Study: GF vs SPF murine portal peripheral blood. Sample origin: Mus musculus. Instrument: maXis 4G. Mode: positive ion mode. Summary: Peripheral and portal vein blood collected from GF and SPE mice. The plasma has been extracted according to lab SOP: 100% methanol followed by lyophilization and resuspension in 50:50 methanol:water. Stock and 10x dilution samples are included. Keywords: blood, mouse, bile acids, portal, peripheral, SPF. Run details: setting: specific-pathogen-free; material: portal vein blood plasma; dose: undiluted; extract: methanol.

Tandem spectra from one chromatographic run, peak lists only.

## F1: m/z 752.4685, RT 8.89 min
Small, up to 25%	79.057 / 86.099 / 115.056 / 125.001 / 133.085 / 184.144 / 246.145 / 264.278 / 437.209 / 517.854 / 659.259 / 698.176 / 716.446 / 718.434 / 735.466 / 750.434 / 752.468
Large, over 25%	184.075

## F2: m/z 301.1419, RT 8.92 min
Small, up to 25%	112.088 / 117.995 / 127.079 / 145.018 / 157.017 / 157.086 / 216.049 / 218.864 / 237.031 / 237.105 / 243.143 / 247.872 / 251.053 / 264.241 / 282.218 / 283.265 / 299.161
Large, over 25%	301.140

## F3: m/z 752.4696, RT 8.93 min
Small, up to 25%	104.110 / 125.000 / 146.982 / 162.951 / 163.016 / 181.086 / 185.081 / 244.155 / 255.055 / 257.227 / 515.349 / 698.428 / 735.457 / 749.458 / 750.391 / 750.455 / 752.469
Large, over 25%	184.074

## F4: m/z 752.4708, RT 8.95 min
Small, up to 25%	86.098 / 104.109 / 125.000 / 166.063 / 185.078 / 186.079 / 255.050 / 465.064 / 478.329 / 664.416 / 718.470 / 720.399 / 725.552 / 749.476 / 750.350 / 750.465 / 752.478
Large, over 25%	184.074

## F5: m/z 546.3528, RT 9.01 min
Small, up to 25%	86.098 / 104.107 / 124.999 / 148.987 / 162.947 / 184.072 / 341.303 / 342.306 / 364.023 / 478.321 / 488.283 / 489.286 / 543.342 / 543.845 / 544.343
Large, over 25%	146.982 / 487.280 / 546.351

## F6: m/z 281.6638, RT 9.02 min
Small, up to 25%	83.096 / 86.100 / 114.096 / 118.918 / 123.120 / 125.002 / 127.115 / 135.931 / 159.160 / 167.027 / 209.079 / 221.155 / 240.064 / 241.101 / 242.108 / 249.147
Large, over 25%	184.076 / 240.100

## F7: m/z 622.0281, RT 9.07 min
Small, up to 25%	86.098 / 125.000 / 166.064 / 185.078 / 232.919 / 246.924 / 247.931 / 265.005 / 283.017 / 341.305 / 393.965 / 455.976 / 475.996 / 540.012 / 558.019
Large, over 25%	184.075 / 620.393 / 622.028

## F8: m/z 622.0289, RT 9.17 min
Small, up to 25%	86.097 / 104.106 / 125.002 / 185.078 / 227.927 / 245.939 / 247.938 / 309.950 / 331.950 / 393.970 / 415.972 / 477.986 / 478.333 / 524.351 / 540.004 / 620.392
Large, over 25%	184.075 / 622.029

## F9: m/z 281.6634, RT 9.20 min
Small, up to 25%	85.101 / 113.056 / 118.923 / 131.006 / 141.961 / 149.014 / 162.951 / 178.051 / 192.961 / 198.968 / 240.114 / 258.041 / 265.253
Large, over 25%	104.105 / 112.991 / 154.944 / 184.076 / 228.984

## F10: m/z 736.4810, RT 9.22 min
Small, up to 25%	103.075 / 125.001 / 185.079 / 278.219 / 312.056 / 315.141 / 426.756 / 479.336 / 505.333 / 599.880 / 716.446 / 732.538 / 733.445 / 733.551 / 734.468 / 734.560
Large, over 25%	184.074 / 736.481

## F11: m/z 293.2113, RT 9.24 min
Small, up to 25%	91.055 / 109.098 / 141.961 / 147.117 / 171.099 / 179.129 / 202.884 / 209.961 / 247.042 / 247.078 / 251.129 / 253.040 / 269.003 / 279.239 / 291.218 / 291.248 / 291.684
Large, over 25%	293.212

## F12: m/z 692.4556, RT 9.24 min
Small, up to 25%	89.063 / 104.112 / 125.000 / 165.092 / 185.080 / 199.057 / 204.074 / 227.124 / 233.197 / 252.169 / 367.262 / 625.312 / 645.429 / 689.426 / 690.351 / 690.433
Large, over 25%	184.074 / 692.459

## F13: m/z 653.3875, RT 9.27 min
Small, up to 25%	124.998 / 176.073 / 184.073 / 196.064 / 315.143 / 315.177 / 322.150 / 354.060 / 355.225 / 359.234 / 495.299 / 582.303 / 637.688 / 649.454 / 650.448 / 651.380 / 651.431
Large, over 25%	653.386

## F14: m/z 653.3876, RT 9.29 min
Small, up to 25%	111.042 / 185.077 / 191.131 / 227.095 / 229.075 / 241.110 / 306.183 / 315.161 / 319.098 / 341.302 / 447.983 / 496.724 / 644.317 / 650.389 / 650.450 / 651.417
Large, over 25%	184.075 / 653.386

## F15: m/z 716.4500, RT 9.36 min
Small, up to 25%	86.097 / 125.002 / 133.089 / 185.077 / 455.339 / 456.339 / 698.439 / 714.434
Large, over 25%	184.074 / 716.448

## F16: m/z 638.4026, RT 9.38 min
Small, up to 25%	86.097 / 125.001 / 185.078 / 186.082 / 636.424
Large, over 25%	184.074 / 638.402

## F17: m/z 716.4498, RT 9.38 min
Small, up to 25%	86.097 / 125.000 / 180.957 / 185.076 / 455.343 / 456.340 / 552.320 / 676.364 / 698.445 / 699.434 / 700.443 / 713.405 / 714.399 / 714.924
Large, over 25%	184.074 / 716.448

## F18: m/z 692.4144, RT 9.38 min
Small, up to 25%	86.096 / 98.986 / 125.000 / 129.090 / 179.028 / 185.073 / 201.130 / 235.166 / 237.933 / 371.263 / 522.913 / 611.286 / 688.788 / 688.942 / 689.956 / 690.452 / 692.413
Large, over 25%	184.075

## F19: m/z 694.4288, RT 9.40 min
Small, up to 25%	86.097 / 89.060 / 98.985 / 104.109 / 124.085 / 125.000 / 177.005 / 185.077 / 186.081 / 660.386 / 692.418
Large, over 25%	184.074 / 694.429

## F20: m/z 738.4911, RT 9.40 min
Small, up to 25%	86.099 / 125.000 / 137.060 / 163.017 / 185.078 / 477.363 / 478.359 / 481.348 / 688.451 / 689.458 / 690.462 / 702.470 / 703.478 / 724.314 / 734.586 / 735.462 / 736.474
Large, over 25%	184.074

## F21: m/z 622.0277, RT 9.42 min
Small, up to 25%	89.062 / 225.934 / 227.927 / 245.934 / 246.928 / 274.934 / 313.944 / 331.957 / 393.978 / 455.992 / 475.995 / 477.986 / 539.986 / 540.025 / 558.013 / 620.379
Large, over 25%	184.074 / 622.029

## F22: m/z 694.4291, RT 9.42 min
Small, up to 25%	86.096 / 121.065 / 125.001 / 133.085 / 166.063 / 185.077 / 205.150 / 287.212 / 341.300 / 475.341 / 484.708 / 658.387 / 691.435 / 691.859 / 692.414 / 692.437 / 694.430
Large, over 25%	184.074

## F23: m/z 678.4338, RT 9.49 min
Small, up to 25%	86.099 / 101.062 / 115.074 / 125.002 / 166.064 / 185.075 / 186.081 / 277.226 / 524.378 / 660.449 / 676.405 / 676.449
Large, over 25%	184.073 / 678.435

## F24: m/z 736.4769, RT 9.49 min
Small, up to 25%	86.097 / 125.000 / 137.062 / 166.062 / 185.077 / 186.081 / 477.359 / 478.363 / 688.467 / 700.451 / 732.541 / 733.455 / 733.492 / 733.564 / 734.454 / 734.570
Large, over 25%	184.074 / 736.475

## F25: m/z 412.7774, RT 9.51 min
Small, up to 25%	104.106 / 125.001 / 162.945 / 163.015 / 184.074 / 265.270 / 313.220 / 320.195 / 338.204 / 355.219 / 362.263 / 365.223 / 371.264 / 380.268 / 380.776 / 412.781
Large, over 25%	319.192 / 337.203

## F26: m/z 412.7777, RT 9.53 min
Small, up to 25%	93.069 / 125.001 / 163.016 / 172.044 / 319.327 / 338.208 / 339.214 / 341.234 / 362.759 / 371.767 / 389.774 / 402.785 / 412.777
Large, over 25%	86.098 / 184.075 / 319.192 / 337.205 / 371.264

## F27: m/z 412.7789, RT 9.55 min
Small, up to 25%	86.096 / 124.999 / 139.031 / 163.022 / 173.072 / 173.099 / 184.072 / 264.267 / 320.201 / 338.209 / 355.213 / 359.249 / 371.263 / 371.769 / 380.274 / 412.777
Large, over 25%	319.195 / 337.206

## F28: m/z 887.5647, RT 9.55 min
Small, up to 25%	95.089 / 109.102 / 125.002 / 185.075 / 203.180 / 267.271 / 341.305 / 342.308 / 625.523 / 626.512 / 629.557 / 630.559 / 633.507 / 884.527 / 885.530
Large, over 25%	184.074 / 627.533 / 628.542

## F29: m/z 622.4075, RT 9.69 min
Small, up to 25%	86.097 / 125.000 / 166.063 / 185.078 / 540.008
Large, over 25%	184.074 / 622.407

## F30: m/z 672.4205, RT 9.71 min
Small, up to 25%	86.096 / 125.001 / 133.089 / 146.984 / 177.112 / 185.078 / 289.185 / 357.109 / 467.372 / 490.354 / 491.376 / 562.356 / 563.727 / 613.345 / 614.379
Large, over 25%	184.074 / 489.354 / 672.419

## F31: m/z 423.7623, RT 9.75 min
Small, up to 25%	136.932 / 184.071 / 208.079 / 212.064 / 247.085 / 287.120 / 335.163 / 337.166 / 337.204 / 343.193 / 351.178 / 352.190
Large, over 25%	86.099 / 125.002 / 211.062 / 369.197 / 387.206 / 423.763

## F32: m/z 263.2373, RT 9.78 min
Small, up to 25%	81.069 / 91.053 / 95.086 / 96.090 / 109.106 / 112.084 / 113.091 / 120.980 / 135.117 / 161.133 / 165.167 / 179.171 / 189.162 / 220.205 / 245.222 / 246.233
Large, over 25%	123.120 / 263.241

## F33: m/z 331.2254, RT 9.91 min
Small, up to 25%	91.052 / 97.013 / 125.135 / 131.071 / 143.072 / 165.114 / 171.119 / 173.133 / 182.086 / 187.070 / 187.113 / 188.996 / 202.874 / 205.159 / 271.158 / 272.879 / 329.162
Large, over 25%	331.226

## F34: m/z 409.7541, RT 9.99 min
Small, up to 25%	99.119 / 118.925 / 123.117 / 264.273 / 319.189 / 320.196 / 331.209 / 337.207 / 342.180 / 343.161 / 355.216 / 364.260 / 371.768 / 380.290 / 389.280 / 409.753
Large, over 25%	184.077 / 341.182

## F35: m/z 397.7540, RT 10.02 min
Small, up to 25%	86.098 / 124.999 / 139.027 / 147.116 / 162.946 / 163.016 / 184.075 / 241.111 / 252.004 / 293.173 / 307.070 / 311.186 / 329.202 / 340.222 / 355.214 / 356.225
Large, over 25%	319.194 / 337.206

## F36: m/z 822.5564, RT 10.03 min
Small, up to 25%	86.096 / 125.001 / 146.983 / 166.062 / 185.074 / 186.079 / 639.503 / 645.476 / 646.476 / 804.543 / 805.539 / 818.592 / 819.526 / 819.612 / 820.550 / 820.613 / 822.553
Large, over 25%	184.074

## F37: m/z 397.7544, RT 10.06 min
Small, up to 25%	81.073 / 86.098 / 111.121 / 136.930 / 137.029 / 163.016 / 184.076 / 311.184 / 311.298 / 319.188 / 329.208 / 338.204 / 355.215 / 356.230 / 379.763 / 388.262 / 388.762
Large, over 25%	337.204

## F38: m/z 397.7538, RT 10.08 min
Small, up to 25%	86.098 / 121.102 / 124.999 / 163.014 / 184.074 / 240.028 / 254.244 / 311.190 / 311.295 / 320.193 / 329.201 / 338.174 / 338.207 / 355.210 / 379.246 / 397.756
Large, over 25%	319.196 / 337.206

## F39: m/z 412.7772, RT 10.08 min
Small, up to 25%	86.096 / 125.001 / 154.944 / 159.122 / 162.945 / 163.016 / 184.071 / 319.196 / 320.196 / 331.228 / 338.209 / 341.183 / 341.238 / 342.183 / 355.212 / 410.760 / 412.778
Large, over 25%	337.204

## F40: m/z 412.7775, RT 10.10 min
Small, up to 25%	86.098 / 167.044 / 184.076 / 221.036 / 224.107 / 319.199 / 320.206 / 338.195 / 341.179 / 341.235 / 342.183 / 355.213 / 356.221 / 359.248 / 371.265 / 410.249 / 410.785
Large, over 25%	337.204

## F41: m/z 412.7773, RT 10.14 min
Small, up to 25%	86.099 / 119.086 / 122.073 / 135.119 / 163.016 / 184.074 / 204.150 / 217.045 / 219.066 / 221.084 / 338.203 / 341.181 / 341.234 / 342.187 / 355.217 / 371.261
Large, over 25%	319.195 / 337.204

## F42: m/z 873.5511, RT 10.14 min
Small, up to 25%	95.087 / 97.101 / 98.984 / 119.085 / 125.000 / 129.068 / 131.085 / 177.092 / 185.076 / 327.290 / 614.519 / 615.526 / 756.550 / 757.577 / 870.547 / 871.563
Large, over 25%	184.074 / 613.520

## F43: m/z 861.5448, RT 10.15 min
Small, up to 25%	86.098 / 95.085 / 104.112 / 119.085 / 123.116 / 125.001 / 146.984 / 185.078 / 186.078 / 502.320 / 601.518 / 602.519 / 603.530 / 683.442 / 858.590 / 859.610 / 861.543
Large, over 25%	184.074

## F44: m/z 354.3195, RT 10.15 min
Small, up to 25%	77.007 / 99.059 / 139.112 / 140.984 / 185.081 / 194.146 / 209.088 / 230.139 / 261.237 / 265.279 / 314.293 / 332.291 / 332.311
Large, over 25%	184.075 / 264.271 / 313.296 / 331.306 / 349.322

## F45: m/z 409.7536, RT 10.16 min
Small, up to 25%	86.098 / 99.078 / 155.993 / 180.959 / 212.030 / 227.040 / 261.093 / 264.268 / 287.682 / 319.189 / 331.210 / 337.168 / 342.185 / 359.199 / 409.755
Large, over 25%	184.072 / 337.202 / 341.179

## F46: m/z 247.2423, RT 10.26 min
Small, up to 25%	81.069 / 95.084 / 107.088 / 108.090 / 111.116 / 133.020 / 135.115 / 149.135 / 151.162 / 163.150 / 177.167 / 185.130 / 191.107 / 205.195 / 212.817
Large, over 25%	121.101 / 124.089 / 247.241

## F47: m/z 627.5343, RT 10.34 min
Small, up to 25%	83.052 / 87.044 / 99.083 / 105.071 / 119.084 / 124.120 / 143.105 / 151.073 / 203.183 / 215.147 / 244.132 / 279.283 / 337.141 / 341.307 / 609.375 / 625.511
Large, over 25%	184.075 / 627.536

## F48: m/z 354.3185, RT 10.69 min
Small, up to 25%	75.025 / 77.007 / 83.089 / 86.099 / 125.075 / 131.092 / 149.089 / 295.280 / 314.297 / 324.908 / 332.303
Large, over 25%	95.015 / 113.078 / 117.072 / 184.073 / 313.295 / 331.302 / 354.324

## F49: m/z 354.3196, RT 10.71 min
Small, up to 25%	77.006 / 102.039 / 121.070 / 125.003 / 131.089 / 147.084 / 184.070 / 205.162 / 256.261 / 264.278 / 267.120 / 295.280 / 331.353 / 333.313 / 350.321 / 354.319
Large, over 25%	313.294 / 331.305

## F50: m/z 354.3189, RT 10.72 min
Small, up to 25%	95.016 / 99.064 / 107.057 / 113.080 / 125.000 / 129.073 / 135.084 / 187.098 / 264.275 / 314.282
Large, over 25%	77.007 / 117.074 / 184.072 / 313.293 / 331.305 / 332.306 / 349.311 / 354.321

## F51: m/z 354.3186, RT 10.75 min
Small, up to 25%	77.005 / 79.023 / 81.072 / 85.047 / 93.038 / 97.102 / 99.064 / 133.097 / 135.081 / 242.976 / 313.280 / 314.294 / 331.267 / 332.318 / 349.316 / 354.317
Large, over 25%	184.076 / 331.304

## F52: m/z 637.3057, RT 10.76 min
Small, up to 25%	141.070 / 147.117 / 163.016 / 184.073 / 227.046 / 239.047 / 295.106 / 337.024 / 338.028 / 393.087 / 394.091 / 469.119 / 525.182 / 526.184 / 582.246 / 583.244
Large, over 25%	581.241 / 637.305

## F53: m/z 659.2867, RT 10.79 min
Small, up to 25%	143.109 / 161.143 / 177.115 / 204.089 / 257.128 / 273.098 / 318.908 / 343.221 / 434.763 / 442.272 / 503.375 / 616.187 / 630.888 / 638.451 / 640.302
Large, over 25%	184.073 / 657.386 / 659.287

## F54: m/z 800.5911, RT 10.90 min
Small, up to 25%	86.096 / 104.108 / 125.001 / 146.983 / 185.077 / 502.336 / 599.496 / 619.465 / 621.484 / 622.478 / 745.477 / 786.599 / 798.565 / 800.585
Large, over 25%	184.074

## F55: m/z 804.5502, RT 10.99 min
Small, up to 25%	86.097 / 125.000 / 185.076 / 599.505 / 600.505 / 603.535 / 621.486 / 622.487 / 625.515 / 745.476 / 746.480 / 800.594 / 801.592 / 802.531 / 802.577
Large, over 25%	146.982 / 184.074 / 804.551

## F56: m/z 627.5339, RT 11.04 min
Small, up to 25%	83.087 / 97.067 / 124.117 / 125.002 / 133.102 / 137.097 / 143.085 / 184.078 / 203.189 / 256.174 / 267.279 / 341.310 / 342.302 / 399.247 / 410.144 / 450.333 / 451.761
Large, over 25%	627.536

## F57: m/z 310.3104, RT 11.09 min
Small, up to 25%	83.086 / 95.086 / 97.102 / 107.088 / 111.121 / 114.092 / 121.101 / 125.097 / 128.106 / 135.118 / 149.134 / 153.128 / 184.170 / 226.213 / 275.276 / 276.275 / 293.286
Large, over 25%	310.310

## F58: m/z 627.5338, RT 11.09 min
Small, up to 25%	89.061 / 109.101 / 184.074 / 191.125 / 204.189 / 249.034 / 267.265 / 268.147 / 341.299 / 343.324 / 422.745 / 486.247 / 503.306 / 579.381 / 624.025 / 625.388 / 625.535
Large, over 25%	627.534

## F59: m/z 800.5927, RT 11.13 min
Small, up to 25%	86.097 / 125.000 / 146.982 / 185.076 / 502.326 / 599.493 / 600.510 / 621.485 / 627.458 / 629.480 / 745.475 / 782.565 / 786.604 / 797.611 / 798.554 / 798.597 / 800.583
Large, over 25%	184.074

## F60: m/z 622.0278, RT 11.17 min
Small, up to 25%	89.058 / 184.073 / 243.939 / 245.934 / 246.927 / 267.937 / 269.935 / 309.952 / 331.957 / 333.961 / 391.972 / 393.961 / 413.978 / 477.999 / 540.012 / 558.012 / 559.025
Large, over 25%	622.030

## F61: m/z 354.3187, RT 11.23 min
Small, up to 25%	75.026 / 77.007 / 99.065 / 131.090 / 149.106 / 184.073 / 261.230 / 264.272 / 293.136 / 314.304 / 332.305 / 335.302 / 343.288 / 349.313 / 350.318
Large, over 25%	313.295 / 331.306 / 354.319

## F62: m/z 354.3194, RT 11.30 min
Small, up to 25%	75.026 / 77.003 / 95.020 / 109.107 / 111.044 / 113.076 / 115.059 / 117.071 / 131.088 / 139.071 / 147.086 / 295.275 / 297.276 / 332.303 / 349.316
Large, over 25%	313.292 / 331.304 / 354.319

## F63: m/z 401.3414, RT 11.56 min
Small, up to 25%	82.074 / 86.099 / 93.071 / 95.086 / 109.102 / 110.110 / 111.046 / 137.133 / 173.094 / 211.149 / 233.224 / 352.682 / 353.674 / 383.334 / 399.207 / 399.267 / 399.439
Large, over 25%	401.340

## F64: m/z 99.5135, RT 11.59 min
Small, up to 25%	83.086 / 84.995 / 87.938 / 89.003 / 96.007 / 98.007
Large, over 25%	88.006 / 97.009

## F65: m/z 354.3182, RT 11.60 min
Small, up to 25%	75.028 / 89.042 / 95.016 / 100.071 / 105.038 / 121.067 / 123.042 / 147.088 / 222.178 / 261.029 / 298.282 / 314.296 / 349.317
Large, over 25%	77.008 / 113.076 / 313.298 / 331.303 / 332.314

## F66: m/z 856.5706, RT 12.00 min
Small, up to 25%	86.098 / 124.998 / 185.078 / 186.084 / 268.000 / 270.013 / 283.995 / 465.389 / 575.497 / 584.255 / 671.517 / 759.558 / 853.463 / 853.662 / 854.560 / 854.634
Large, over 25%	184.074 / 856.568

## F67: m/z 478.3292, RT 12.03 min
Small, up to 25%	86.097 / 87.105 / 109.102 / 123.079 / 163.009 / 184.074 / 185.083 / 197.012 / 240.112 / 255.053 / 324.007 / 338.278 / 400.173 / 419.254 / 475.334
Large, over 25%	478.336

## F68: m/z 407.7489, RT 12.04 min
Small, up to 25%	95.087 / 163.017 / 170.997 / 181.053 / 182.994 / 183.030 / 185.010 / 189.010 / 199.004 / 199.028 / 258.009 / 338.172 / 407.751
Large, over 25%	86.097 / 184.075 / 225.041 / 337.167 / 339.164

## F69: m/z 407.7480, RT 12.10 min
Small, up to 25%	95.087 / 140.983 / 181.028 / 186.982 / 189.008 / 199.028 / 225.041 / 262.250 / 334.172 / 335.159 / 338.171 / 407.745
Large, over 25%	86.099 / 125.001 / 163.016 / 184.075 / 337.165 / 339.167

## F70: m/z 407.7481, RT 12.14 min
Small, up to 25%	164.996 / 167.009 / 176.990 / 189.005 / 199.027 / 201.001 / 264.269 / 334.172 / 335.152 / 338.170 / 339.164 / 352.182
Large, over 25%	86.098 / 125.000 / 163.017 / 184.074 / 185.013 / 337.166

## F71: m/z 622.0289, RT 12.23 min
Small, up to 25%	170.978 / 204.971 / 225.934 / 245.935 / 246.927 / 263.945 / 267.942 / 287.947 / 290.926 / 291.943 / 329.953 / 331.956 / 349.981 / 476.001 / 477.986 / 540.001 / 558.017
Large, over 25%	622.029

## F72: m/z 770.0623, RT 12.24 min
Small, up to 25%	86.098 / 125.001 / 146.983 / 185.077 / 196.076 / 576.503 / 597.484 / 721.491 / 722.482 / 758.567 / 759.571 / 760.576
Large, over 25%	184.074

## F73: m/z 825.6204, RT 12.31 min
Small, up to 25%	86.099 / 125.001 / 185.077 / 186.081 / 758.562 / 821.586 / 822.596 / 823.567 / 823.630 / 825.614
Large, over 25%	184.074

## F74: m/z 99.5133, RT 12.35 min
Small, up to 25%	88.110 / 89.003 / 92.951 / 98.008
Large, over 25%	88.005 / 97.009
